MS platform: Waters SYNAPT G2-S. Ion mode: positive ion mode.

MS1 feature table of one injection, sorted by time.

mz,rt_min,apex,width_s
427.232,6.93,2.4e3,24
291.158,6.93,2.3e3,34
393.225,6.93,1.9e3,33
137.133,6.93,1.8e3,29
303.196,6.93,1.8e3,37
179.143,6.93,1.8e3,17
347.183,6.93,1.6e3,53
463.193,6.93,1.6e3,41
521.272,6.93,1.6e3,34
261.185,6.93,1.4e3,49
309.169,6.93,1.3e3,29
360.220,6.93,9.7e2,25
509.234,6.93,9.7e2,53
455.224,7.01,2.9e3,44
213.146,7.01,2.1e3,33
149.133,7.01,2.1e3,78
160.121,7.01,1.6e3,25
413.266,7.07,3.3e3,127
172.976,7.07,2.9e3,66
457.185,7.07,2.8e3,17
232.997,7.07,2.6e3,24
305.173,7.07,2.6e3,49
559.323,7.07,1.4e3,24
191.144,7.07,1.3e3,53
523.250,7.07,1.2e3,33
189.128,7.07,1.2e3,78
375.214,7.07,1.1e3,37
379.210,7.07,9.4e2,25
231.175,7.07,8.7e2,29
395.167,7.15,2.8e3,75
301.216,7.15,2.3e3,41
277.216,7.15,2.2e3,53
631.343,7.15,1.6e3,25
567.276,7.15,1.4e3,20
297.185,7.15,1.2e3,44
435.236,7.15,9.2e2,24
377.230,7.21,3.0e3,42
141.019,7.21,2.5e3,34
163.148,7.21,2.1e3,49
257.153,7.21,2.1e3,16
251.103,7.21,2.1e3,29
303.158,7.21,1.6e3,66
379.246,7.21,1.6e3,20
499.289,7.21,1.4e3,25
537.264,7.21,1.3e3,41
252.159,7.21,1.0e3,25
443.106,7.21,1.0e3,16
155.086,7.21,1.0e3,17
168.081,7.21,9.5e2,34
197.133,7.21,9.1e2,41
293.210,7.21,5.2e2,40
455.264,7.27,3.4e3,16
265.121,7.27,3.4e3,16
337.235,7.27,3.1e3,20
467.224,7.27,1.1e3,29
275.201,7.27,5.1e2,32
281.188,7.35,1.5e3,29
383.168,7.35,1.4e3,17
189.092,7.35,7.3e2,24
469.241,7.41,2.7e3,25
271.189,7.41,2.4e3,16
495.256,7.41,1.5e3,12
493.242,7.41,7.7e2,29
479.263,7.41,4.1e2,28
481.274,7.41,3.4e2,16
203.179,7.49,3.4e3,16
441.186,7.49,1.0e3,16
310.272,7.49,9.8e2,16
217.032,7.49,6.3e2,16
141.959,7.49,4.3e2,25
251.163,7.49,4.0e2,28
515.282,7.55,2.2e3,20
507.256,7.55,1.2e3,25
464.283,7.55,1.2e3,20
220.111,7.55,2.9e2,36
537.303,7.63,3.3e3,12
245.078,7.63,2.8e3,12
392.279,7.63,2.1e3,15
405.225,7.63,1.4e3,15
497.270,7.63,8.4e2,23
271.205,7.63,2.7e2,40
471.257,7.69,1.3e3,35
235.168,7.69,5.8e2,40
171.120,7.69,3.0e2,20
447.236,7.75,1.3e3,12
491.261,7.75,8.6e2,23
350.255,7.82,1.9e3,28
535.287,7.82,1.0e3,25
194.118,7.82,8.2e2,92
463.268,7.82,4.1e2,28
221.160,7.82,3.4e2,25
421.220,7.88,1.3e3,36
217.884,7.88,2.2e2,23
112.968,7.96,4.1e2,92
199.185,7.96,2.9e2,24
311.126,7.96,2.6e2,51
305.210,8.02,5.6e2,24
279.232,8.02,3.5e2,12
327.193,8.02,2.9e2,20
405.169,8.02,2.9e2,51
311.220,8.02,2.3e2,23
140.962,8.02,2.3e2,31
621.273,8.02,1.5e2,23
161.133,8.10,2.2e3,15
186.185,8.10,1.1e3,20
237.147,8.10,9.0e2,20
345.204,8.10,8.4e2,35
143.960,8.10,7.3e2,112
493.220,8.10,4.0e2,39
280.099,8.10,3.8e2,36
140.986,8.10,2.8e2,64
149.084,8.10,2.6e2,44
133.931,8.10,2.5e2,69
128.958,8.10,2.4e2,72
100.013,8.10,2.2e2,23
187.146,8.10,1.6e2,20
351.216,8.15,4.5e2,40
317.118,8.15,4.0e2,24
287.099,8.15,2.8e2,28
307.190,8.21,8.2e2,28
259.165,8.21,6.1e2,33
115.965,8.29,3.0e3,121
141.984,8.29,2.8e3,125
367.245,8.29,1.2e3,16
249.184,8.29,6.7e2,48
195.123,8.29,3.5e2,40
354.284,8.29,2.8e2,28
163.148,8.29,1.7e2,28
102.955,8.35,6.6e2,104
215.890,8.35,6.0e2,99
230.140,8.35,3.2e2,43
265.178,8.35,2.5e2,28
141.936,8.35,2.2e2,35
436.344,8.42,7.1e2,28
143.981,8.42,6.2e2,72
116.973,8.42,5.1e2,99
133.975,8.42,4.3e2,109
291.193,8.42,4.1e2,20
138.980,8.42,4.0e2,43
301.140,8.42,3.8e2,31
125.971,8.42,2.7e2,24
401.150,8.42,1.8e2,28
243.885,8.48,8.5e2,71
329.209,8.48,5.7e2,20
385.176,8.48,5.6e2,33
142.985,8.48,5.2e2,67
321.205,8.48,4.7e2,20
319.223,8.48,4.3e2,24
141.066,8.48,2.3e2,36
125.964,8.48,2.1e2,20
119.090,8.48,1.9e2,28
117.960,8.56,1.5e3,112
161.097,8.56,1.1e3,24
100.511,8.56,1.0e3,87
165.992,8.56,8.8e2,87
293.209,8.56,7.1e2,31
385.181,8.56,6.8e2,20
365.229,8.56,5.0e2,16
179.107,8.56,4.4e2,28
145.956,8.56,2.4e2,23
101.510,8.56,2.2e2,36
405.152,8.56,1.6e2,40
124.965,8.62,2.8e3,107
263.199,8.62,6.6e2,28
383.310,8.62,5.2e2,20
157.084,8.62,3.1e2,43
178.123,8.62,2.7e2,84
220.111,8.62,2.6e2,28
145.982,8.62,2.5e2,28
195.089,8.62,1.7e2,40
335.220,8.68,1.6e3,20
105.034,8.68,9.4e2,23
163.076,8.68,8.7e2,28
379.246,8.68,8.4e2,20
105.070,8.68,5.8e2,16
101.965,8.68,4.0e2,76
350.255,8.68,3.8e2,40
217.885,8.68,3.6e2,20
284.815,8.68,3.3e2,40
311.198,8.68,3.1e2,15
313.235,8.75,2.6e3,16
357.260,8.75,5.3e2,15
317.208,8.81,2.2e3,16
551.324,8.81,2.2e3,16
133.064,8.81,1.9e3,153
126.960,8.81,1.1e3,89
167.987,8.81,4.6e2,64
121.040,8.81,2.5e2,48
108.069,8.81,2.4e2,36
149.024,8.89,2.2e3,16
277.215,8.89,1.0e3,25
137.966,8.89,2.2e2,25
507.296,8.95,8.9e2,23
214.218,8.95,7.0e2,25
132.056,8.95,4.3e2,80
441.300,8.95,2.9e2,49
174.092,9.03,5.5e2,81
319.226,9.03,5.0e2,45
144.082,9.03,2.7e2,28
355.245,9.09,3.2e3,20
283.224,9.09,2.2e3,20
399.269,9.09,2.1e3,20
550.431,9.09,1.8e3,23
327.251,9.09,1.8e3,20
226.159,9.09,1.4e3,53
321.240,9.09,1.3e3,25
345.238,9.09,1.2e3,12
265.253,9.09,9.9e2,20
140.995,9.09,5.5e2,37
391.225,9.14,2.8e3,12
291.230,9.14,1.1e3,24
156.042,9.14,6.6e2,28
350.266,9.22,2.2e3,20
619.437,9.22,1.2e3,25
551.434,9.22,1.1e3,20
349.234,9.22,7.3e2,45
366.241,9.22,6.5e2,20
245.880,9.22,4.7e2,69
157.084,9.22,3.4e2,112
162.908,9.22,3.2e2,25
381.258,9.22,2.9e2,37
134.070,9.28,3.8e2,32
362.763,9.28,3.6e2,63
561.398,9.36,2.6e3,20
305.245,9.36,1.7e3,17
242.247,9.36,1.3e3,20
181.072,9.36,5.9e2,45
575.408,9.36,5.2e2,32
621.271,9.36,4.2e2,89
114.092,9.36,3.9e2,78
307.225,9.36,3.9e2,28
153.067,9.36,2.9e2,116
535.324,9.42,2.7e3,24
327.100,9.42,2.3e3,20
533.342,9.42,9.3e2,24
622.470,9.42,8.3e2,21
133.087,9.42,8.1e2,28
343.075,9.42,6.9e2,20
391.281,9.42,5.6e2,28
577.245,9.42,5.4e2,56
333.153,9.42,4.9e2,145
167.057,9.42,4.0e2,33
423.278,9.42,4.0e2,33
258.821,9.42,3.3e2,40
427.246,9.50,1.9e3,17
343.131,9.50,1.1e3,28
185.115,9.50,8.1e2,112
443.221,9.50,7.2e2,20
359.105,9.50,6.9e2,28
393.297,9.50,4.3e2,17
136.049,9.50,4.2e2,101
352.801,9.50,4.1e2,40
160.097,9.50,3.9e2,84
242.847,9.50,3.1e2,53
753.351,9.50,2.2e2,48
184.889,9.56,2.4e3,61
373.233,9.56,1.6e3,12
187.126,9.56,1.3e3,132
664.517,9.56,1.0e3,20
351.251,9.56,9.4e2,17
319.260,9.56,9.3e2,20
389.207,9.56,8.6e2,15
220.112,9.56,8.5e2,105
224.029,9.56,7.4e2,92
475.304,9.56,6.3e2,52
445.168,9.56,6.1e2,56
303.105,9.56,5.5e2,32
401.144,9.56,5.0e2,80
300.788,9.56,4.3e2,45
350.253,9.56,4.1e2,85
371.256,9.62,2.8e3,15
256.264,9.62,2.8e3,12
427.303,9.62,2.6e3,15
383.277,9.62,2.5e3,20
200.863,9.62,1.8e3,76
114.067,9.62,1.5e3,100
471.327,9.62,1.5e3,20
467.296,9.62,8.6e2,17
332.331,9.62,7.1e2,80
284.815,9.62,7.0e2,48
515.356,9.62,6.8e2,40
247.166,9.62,6.6e2,12
233.079,9.62,6.3e2,28
366.140,9.62,5.9e2,41
316.763,9.62,5.5e2,48
232.811,9.62,5.3e2,68
152.023,9.62,4.7e2,65
104.071,9.62,4.7e2,84
491.304,9.62,4.7e2,28
533.219,9.62,4.5e2,56
427.210,9.62,4.4e2,32
430.917,9.62,4.3e2,37
240.005,9.62,3.5e2,92
365.107,9.62,3.2e2,33
218.835,9.62,3.2e2,36
166.110,9.62,2.7e2,60
282.280,9.70,3.4e3,13
171.150,9.70,1.9e3,252
457.312,9.70,1.6e3,28
429.259,9.70,1.3e3,40
413.287,9.70,1.2e3,12
216.837,9.70,1.2e3,68
531.387,9.70,1.1e3,32
377.325,9.70,1.0e3,20
236.167,9.70,1.0e3,52
333.277,9.70,7.1e2,33
207.111,9.70,6.1e2,76
336.838,9.70,5.6e2,48
138.056,9.70,5.2e2,80
255.122,9.70,5.1e2,125
195.124,9.70,4.5e2,84
320.863,9.70,4.5e2,40
556.768,9.70,2.7e2,32
282.222,9.75,3.2e3,28
257.136,9.75,1.3e3,172
284.295,9.75,1.2e3,56
174.128,9.75,1.2e3,240
284.823,9.75,9.3e2,41
268.850,9.75,8.9e2,63
164.119,9.75,8.7e2,45
271.187,9.75,8.3e2,101
229.069,9.75,7.5e2,33
382.316,9.75,7.4e2,35
252.876,9.75,6.5e2,81
325.236,9.75,5.7e2,37
354.283,9.75,5.2e2,65
137.071,9.75,4.4e2,157
493.225,9.75,4.4e2,53
393.294,9.75,4.0e2,28
362.150,9.75,3.7e2,148
187.145,9.75,3.6e2,43
384.749,9.75,3.4e2,68
185.889,9.75,3.1e2,53
155.155,9.75,2.6e2,25
171.100,9.83,1.6e3,109
201.074,9.83,9.4e2,247
243.121,9.83,9.3e2,100
353.266,9.83,7.8e2,36
239.090,9.83,6.1e2,121
394.295,9.83,4.6e2,28
504.759,9.83,4.6e2,40
333.149,9.83,4.4e2,52
329.191,9.83,3.7e2,65
640.722,9.83,3.4e2,25
245.140,9.83,3.3e2,52
250.178,9.89,1.0e3,21
449.197,9.89,8.5e2,43
213.146,9.89,8.0e2,92
368.776,9.89,6.9e2,28
206.876,9.89,4.8e2,60
377.178,9.89,3.1e2,112
229.107,9.89,2.8e2,48
204.125,9.89,2.6e2,25
317.121,9.97,3.1e3,247
273.095,9.97,2.2e3,243
199.181,9.97,1.4e3,160
261.132,9.97,9.3e2,120
136.022,9.97,6.9e2,92
530.842,9.97,4.4e2,25
222.850,9.97,3.7e2,51
556.773,9.97,3.5e2,51
533.222,9.97,3.4e2,69
349.183,9.97,3.1e2,36
221.164,9.97,2.8e2,36
361.147,10.03,1.7e3,260
227.127,10.03,5.8e2,120
187.095,10.03,5.0e2,216
258.280,10.03,4.6e2,220
287.147,10.03,4.6e2,48
175.124,10.03,3.5e2,28
347.293,10.03,3.4e2,32
566.884,10.03,3.4e2,31
357.116,10.03,3.1e2,28
509.198,10.03,3.1e2,43
165.048,10.03,3.0e2,45
166.085,10.09,2.2e3,80
301.075,10.09,2.0e3,92
405.173,10.09,1.4e3,120
261.110,10.09,1.3e3,101
182.058,10.09,1.2e3,207
289.124,10.09,1.1e3,36
347.130,10.09,6.8e2,56
303.105,10.09,6.6e2,25
193.132,10.09,5.5e2,48
285.132,10.09,5.1e2,97
124.076,10.09,3.5e2,72
164.108,10.09,3.4e2,36
308.207,10.09,2.4e2,48
247.168,10.16,4.7e2,33
352.896,10.16,4.3e2,81
593.219,10.16,3.0e2,103
505.168,10.16,2.5e2,41
391.156,10.16,2.3e2,40
441.317,10.22,1.3e3,33
682.799,10.22,4.9e2,79
420.796,10.22,4.0e2,48
489.194,10.22,4.0e2,92
609.262,10.22,3.4e2,21
259.080,10.22,3.1e2,72
289.154,10.22,2.9e2,16
